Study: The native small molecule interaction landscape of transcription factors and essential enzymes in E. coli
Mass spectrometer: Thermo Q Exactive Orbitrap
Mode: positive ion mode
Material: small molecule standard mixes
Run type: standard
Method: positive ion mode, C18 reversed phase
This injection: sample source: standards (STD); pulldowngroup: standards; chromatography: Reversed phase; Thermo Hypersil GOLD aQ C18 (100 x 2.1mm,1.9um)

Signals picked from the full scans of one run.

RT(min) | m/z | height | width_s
4.21 | 223.075 | 2.6e8 | 6
4.21 | 245.057 | 7.0e6 | 5
4.21 | 323.000 | 4.2e6 | 5
4.21 | 545.067 | 2.4e6 | 5
4.21 | 341.010 | 1.5e6 | 5
4.21 | 535.039 | 7.1e5 | 4
4.21 | 355.026 | 4.5e5 | 5
4.23 | 494.151 | 5.7e7 | 5
4.23 | 369.067 | 3.8e7 | 5
4.23 | 516.133 | 1.8e7 | 5
4.23 | 548.070 | 1.1e7 | 5
4.23 | 716.457 | 9.6e6 | 6
4.23 | 467.125 | 2.0e6 | 5
4.23 | 395.046 | 2.0e6 | 5
4.23 | 169.005 | 2.0e6 | 5
4.23 | 558.363 | 1.2e6 | 6
4.23 | 584.046 | 1.2e6 | 5
4.23 | 594.075 | 9.6e5 | 5
4.23 | 552.065 | 6.8e5 | 5
4.23 | 770.138 | 6.4e5 | 4
4.23 | 451.151 | 5.8e5 | 5
4.23 | 373.059 | 5.7e5 | 5
4.23 | 589.073 | 5.4e5 | 5
4.23 | 401.014 | 5.3e5 | 6
4.23 | 359.111 | 4.4e5 | 7
4.23 | 500.159 | 4.2e5 | 5
4.23 | 694.000 | 4.0e5 | 4
4.24 | 539.209 | 9.3e5 | 4
4.24 | 552.204 | 5.2e5 | 4
4.24 | 498.143 | 5.0e5 | 5
4.24 | 370.194 | 4.5e5 | 21
4.26 | 572.079 | 9.6e5 | 6
4.26 | 295.190 | 7.0e5 | 7
4.28 | 265.179 | 5.0e5 | 6
4.28 | 574.096 | 5.0e5 | 5
4.29 | 400.284 | 4.1e5 | 5
4.31 | 415.211 | 9.8e5 | 5
4.32 | 195.101 | 5.4e5 | 6
4.34 | 383.152 | 3.3e8 | 6
4.34 | 430.295 | 1.9e7 | 5
4.34 | 520.235 | 1.1e7 | 5
4.34 | 466.316 | 5.2e6 | 5
4.34 | 405.133 | 1.3e6 | 5
4.34 | 337.110 | 1.0e6 | 5
4.34 | 293.174 | 9.7e5 | 7
4.34 | 518.240 | 7.7e5 | 5
4.34 | 381.136 | 5.7e5 | 9
4.34 | 382.144 | 5.3e5 | 6
4.36 | 412.284 | 1.9e7 | 5
4.36 | 448.305 | 6.6e6 | 5
4.36 | 488.298 | 2.5e6 | 5
4.36 | 337.252 | 1.2e6 | 5
4.36 | 338.034 | 1.0e6 | 6
4.36 | 340.031 | 6.2e5 | 6
4.36 | 504.262 | 5.2e5 | 5
4.39 | 382.060 | 1.8e6 | 4
4.39 | 384.057 | 1.2e6 | 4
4.39 | 325.200 | 8.0e5 | 5
4.40 | 432.253 | 1.8e6 | 7
4.40 | 237.148 | 1.1e6 | 5
4.40 | 387.192 | 4.0e5 | 4
4.44 | 404.155 | 9.0e7 | 17
4.44 | 408.148 | 1.2e6 | 15
4.44 | 402.140 | 7.9e5 | 16
4.45 | 448.162 | 2.2e6 | 13
4.45 | 447.166 | 5.9e5 | 14
4.45 | 267.101 | 5.2e5 | 4
4.45 | 420.150 | 5.2e5 | 14
4.49 | 349.123 | 1.0e6 | 11
4.50 | 378.162 | 9.0e5 | 9
4.50 | 354.284 | 8.4e5 | 5
4.52 | 338.034 | 8.2e7 | 5
4.52 | 352.050 | 4.9e7 | 5
4.52 | 406.058 | 1.2e7 | 4
4.52 | 384.076 | 9.5e6 | 5
4.52 | 342.028 | 8.5e6 | 5
4.52 | 484.001 | 6.4e6 | 4
4.52 | 356.043 | 5.0e6 | 5
4.52 | 395.363 | 4.3e6 | 5
4.52 | 238.107 | 3.6e6 | 5
4.52 | 382.060 | 3.2e6 | 5
4.52 | 410.051 | 1.1e6 | 5
4.52 | 388.069 | 1.0e6 | 5
4.52 | 429.134 | 7.9e5 | 6
4.52 | 210.076 | 7.6e5 | 5
4.52 | 487.994 | 6.7e5 | 5
4.52 | 525.003 | 4.7e5 | 4
4.52 | 482.006 | 4.3e5 | 4
4.52 | 370.060 | 3.9e5 | 4
4.57 | 274.274 | 1.7e7 | 7
4.58 | 235.169 | 2.3e6 | 6
4.58 | 195.174 | 7.7e5 | 6
4.58 | 318.300 | 4.6e5 | 11
4.60 | 406.193 | 1.7e8 | 9
4.61 | 281.117 | 2.8e8 | 5
4.61 | 239.070 | 8.0e7 | 5
4.61 | 303.099 | 1.9e7 | 5
4.61 | 381.041 | 8.5e6 | 5
4.61 | 583.208 | 3.8e6 | 4
4.61 | 290.268 | 1.4e6 | 8
